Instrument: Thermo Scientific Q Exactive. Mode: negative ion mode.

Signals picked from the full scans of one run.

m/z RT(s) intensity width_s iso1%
487.494 171 2.2e5 28 -
282.252 171 2.0e5 25 -
598.493 172 2.2e5 25 -
252.942 172 2.0e5 49 -
280.237 173 2.1e5 25 -
352.989 174 3.3e5 29 -
498.325 176 2.5e5 18 -
840.004 176 2.4e5 25 -
458.996 176 2.2e5 28 -
500.322 176 2.1e5 17 -
304.237 176 1.9e5 25 -
785.003 176 1.9e5 22 -
330.482 176 1.2e6 42 -
464.987 176 9.4e5 29 -
357.982 176 7.2e5 32 -
407.990 176 6.8e5 32 -
490.490 176 4.1e5 32 -
838.007 176 3.7e5 24 -
836.010 176 3.2e5 25 69
516.991 176 2.6e5 27 -
844.566 176 2.5e5 38 -
513.996 176 2.3e5 28 -
497.659 176 2.3e5 13 -
819.532 176 2.0e5 37 -
297.099 176 2.0e5 21 -
694.667 177 2.1e5 20 -
358.981 177 6.0e5 29 -
695.333 177 2.2e5 21 -
326.488 177 2.1e5 23 -
355.985 178 1.1e6 43 -
491.488 178 3.3e5 27 -
252.974 178 3.9e5 29 -
596.496 180 2.6e5 18 -
597.495 180 2.4e5 27 -
331.480 180 7.3e5 32 -
595.498 180 2.5e5 27 -
624.995 180 2.3e5 22 -
622.000 180 2.1e5 27 -
434.491 180 2.4e5 27 -
201.041 181 2.0e5 24 -
